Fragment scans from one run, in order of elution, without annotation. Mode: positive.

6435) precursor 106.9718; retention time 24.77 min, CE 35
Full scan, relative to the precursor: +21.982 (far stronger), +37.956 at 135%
m/z (Th),intensity
74.8094,892
82.4232,999
84.0729,935
95.7335,949

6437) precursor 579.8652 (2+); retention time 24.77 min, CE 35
m/z (Th),intensity
128.9536,999
301.9994,38
393.8641,339
552.8093,35
658.7753,433

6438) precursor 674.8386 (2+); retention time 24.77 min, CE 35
m/z (Th),intensity
128.9536,999
144.9275,73
446.8463,221
466.8425,979
467.3441,49
658.7748,73
764.7391,322
800.7612,30
822.7421,155
870.7036,68

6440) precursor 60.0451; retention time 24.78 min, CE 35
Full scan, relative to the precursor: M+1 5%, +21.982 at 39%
m/z (Th),intensity
60.0451,999

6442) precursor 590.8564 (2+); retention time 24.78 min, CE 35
m/z (Th),intensity
128.9536,999
413.8600,610
414.3622,30
552.8098,33
658.7747,223
698.7673,261

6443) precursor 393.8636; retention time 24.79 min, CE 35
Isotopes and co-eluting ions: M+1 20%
m/z (Th),intensity
128.9536,999

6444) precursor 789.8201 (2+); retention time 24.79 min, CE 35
m/z (Th),intensity
128.9536,999
519.8248,50
764.7386,91
870.7028,214
888.7128,49
910.6952,766
911.6978,42

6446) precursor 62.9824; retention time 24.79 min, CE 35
m/z (Th),intensity
54.7068,17
62.9825,999

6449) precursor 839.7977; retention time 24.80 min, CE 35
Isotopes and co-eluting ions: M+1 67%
m/z (Th),intensity
128.9536,999
144.9274,665
560.7971,284
569.7991,183
608.7768,71
609.7781,59

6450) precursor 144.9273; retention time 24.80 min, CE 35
m/z (Th),intensity
93.0499,13
96.9947,10
121.9665,13
121.9826,11
144.9274,999

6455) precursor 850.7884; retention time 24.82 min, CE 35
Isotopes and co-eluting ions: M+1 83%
m/z (Th),intensity
62.9824,36
78.9563,290
128.9536,765
144.9274,999
580.7933,236
602.7843,154

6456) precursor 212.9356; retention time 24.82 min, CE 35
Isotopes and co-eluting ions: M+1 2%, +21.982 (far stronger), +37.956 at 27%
m/z (Th),intensity
128.9536,999

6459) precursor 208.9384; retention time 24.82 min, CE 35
m/z (Th),intensity
128.9535,999

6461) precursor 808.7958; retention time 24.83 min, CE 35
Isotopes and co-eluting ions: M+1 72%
m/z (Th),intensity
62.9824,32
128.9536,999
144.9275,720
560.7978,189
569.7985,105

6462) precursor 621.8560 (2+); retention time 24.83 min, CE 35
m/z (Th),intensity
128.9536,999
413.8601,897
414.3615,44
658.7751,266
698.7675,303

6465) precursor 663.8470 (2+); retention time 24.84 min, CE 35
m/z (Th),intensity
128.9536,901
446.8461,999
447.3479,52
658.7750,52
764.7386,354
800.7584,31

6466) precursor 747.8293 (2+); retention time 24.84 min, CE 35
m/z (Th),intensity
128.9536,999
499.8283,850
500.3298,43
658.7740,51
764.7386,75
870.7029,513
888.7136,165

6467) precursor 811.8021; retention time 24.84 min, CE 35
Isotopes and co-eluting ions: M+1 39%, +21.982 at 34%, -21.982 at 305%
m/z (Th),intensity
62.9824,125
128.9535,999
572.8063,179

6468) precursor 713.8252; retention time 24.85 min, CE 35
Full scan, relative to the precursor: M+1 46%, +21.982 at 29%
m/z (Th),intensity
78.9563,880
87.8896,38
122.9456,157
128.9536,999
144.9275,363
162.8995,46
218.2086,31
226.9940,32
227.0060,38
419.8899,33
496.8199,180
544.4737,33
608.7741,93

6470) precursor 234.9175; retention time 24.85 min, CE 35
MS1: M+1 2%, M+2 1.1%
m/z (Th),intensity
128.9536,999

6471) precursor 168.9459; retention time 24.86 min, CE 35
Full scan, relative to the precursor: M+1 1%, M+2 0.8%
m/z (Th),intensity
128.9536,999

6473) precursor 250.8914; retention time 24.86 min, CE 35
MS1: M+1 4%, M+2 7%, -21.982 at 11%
m/z (Th),intensity
128.9535,70
144.9273,999

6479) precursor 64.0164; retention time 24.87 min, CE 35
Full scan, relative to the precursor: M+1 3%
m/z (Th),intensity
53.4476,999

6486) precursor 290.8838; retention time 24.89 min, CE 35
m/z (Th),intensity
128.9536,87
144.9274,999
290.8839,75

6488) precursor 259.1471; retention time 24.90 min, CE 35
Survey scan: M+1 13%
m/z (Th),intensity
128.9536,999

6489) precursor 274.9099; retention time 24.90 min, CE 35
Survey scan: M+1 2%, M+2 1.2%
m/z (Th),intensity
128.9536,999
234.9177,55
274.9101,72

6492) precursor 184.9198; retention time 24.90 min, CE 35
m/z (Th),intensity
128.9536,145
144.9274,999

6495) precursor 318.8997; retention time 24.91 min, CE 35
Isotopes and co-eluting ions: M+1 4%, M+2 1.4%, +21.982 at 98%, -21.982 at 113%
m/z (Th),intensity
128.9536,999
234.9176,59
274.9100,283

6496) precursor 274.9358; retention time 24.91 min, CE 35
m/z (Th),intensity
128.9535,999
234.9176,55

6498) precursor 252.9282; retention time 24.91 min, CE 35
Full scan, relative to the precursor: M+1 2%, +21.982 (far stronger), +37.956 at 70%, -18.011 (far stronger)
m/z (Th),intensity
128.9535,999
146.9255,129
226.9364,43
234.9176,69

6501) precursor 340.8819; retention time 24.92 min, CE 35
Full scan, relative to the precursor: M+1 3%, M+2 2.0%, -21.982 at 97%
m/z (Th),intensity
128.9535,999
234.9176,84
340.8817,118

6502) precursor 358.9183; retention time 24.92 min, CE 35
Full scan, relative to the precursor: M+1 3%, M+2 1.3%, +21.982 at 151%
m/z (Th),intensity
128.9535,999
146.9255,77
234.9177,45
340.8818,145

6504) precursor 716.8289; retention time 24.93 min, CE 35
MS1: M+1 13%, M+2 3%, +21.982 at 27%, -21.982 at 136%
m/z (Th),intensity
128.9536,999
340.8819,73
446.8462,275
486.8387,648
499.8284,63
504.8495,31

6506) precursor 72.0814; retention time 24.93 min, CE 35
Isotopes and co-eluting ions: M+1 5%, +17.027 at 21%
m/z (Th),intensity
55.0550,274
56.0503,10
57.0581,92
72.0815,999

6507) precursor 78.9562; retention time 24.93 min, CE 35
m/z (Th),intensity
50.2972,21
58.6708,23
58.7370,23
59.2209,22
61.4359,25
61.7353,23
63.9985,45
64.5709,26
64.5938,26
67.2204,24
67.2368,22
70.0637,24
73.0769,23
73.1243,23
74.7687,22
78.9563,999

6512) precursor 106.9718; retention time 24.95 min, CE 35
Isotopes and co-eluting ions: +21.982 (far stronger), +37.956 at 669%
m/z (Th),intensity
62.5893,999
62.6264,747
67.7374,962
67.7407,926
73.6285,762
85.8043,826
95.7290,762

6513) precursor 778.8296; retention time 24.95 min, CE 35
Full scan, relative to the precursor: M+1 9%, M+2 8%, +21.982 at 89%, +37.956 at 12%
m/z (Th),intensity
128.9536,648
213.9081,94
340.8819,98
446.8462,324
486.8386,999
504.8496,54

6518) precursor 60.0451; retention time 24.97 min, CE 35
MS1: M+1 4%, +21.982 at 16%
m/z (Th),intensity
60.0451,999

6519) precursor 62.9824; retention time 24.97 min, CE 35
m/z (Th),intensity
57.0398,15
62.9825,999

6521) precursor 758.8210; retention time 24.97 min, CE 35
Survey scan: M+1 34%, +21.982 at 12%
m/z (Th),intensity
128.9536,999
144.9275,76

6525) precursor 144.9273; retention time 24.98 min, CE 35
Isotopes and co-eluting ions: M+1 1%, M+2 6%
m/z (Th),intensity
50.6097,11
52.4097,13
52.5321,11
56.4142,12
58.4269,12
73.6804,11
73.7050,17
76.9925,11
87.3767,13
87.8422,12
87.8999,11
102.2599,10
129.4521,11
134.4342,11
144.9274,999

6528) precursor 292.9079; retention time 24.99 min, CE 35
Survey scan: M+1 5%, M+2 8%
m/z (Th),intensity
128.9536,999
144.9276,30
146.9256,249
226.9365,86
292.9081,202

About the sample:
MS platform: Q Exactive
Preparation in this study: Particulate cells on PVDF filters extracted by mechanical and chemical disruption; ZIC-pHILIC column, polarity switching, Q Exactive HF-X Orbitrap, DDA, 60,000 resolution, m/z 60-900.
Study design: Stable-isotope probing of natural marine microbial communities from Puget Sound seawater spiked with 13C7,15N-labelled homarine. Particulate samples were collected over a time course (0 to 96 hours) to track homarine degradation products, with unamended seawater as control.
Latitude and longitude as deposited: 48.15 N, 123.01 W
Material: marine particulate matter on filter
Setting: Puget Sound seawater, 8 m depth, summer
Time: 6 hours
Method: HILIC positive mode DDA
Dose: 90 nM
Treatment: 13C7,15N-labelled homarine
Dataset: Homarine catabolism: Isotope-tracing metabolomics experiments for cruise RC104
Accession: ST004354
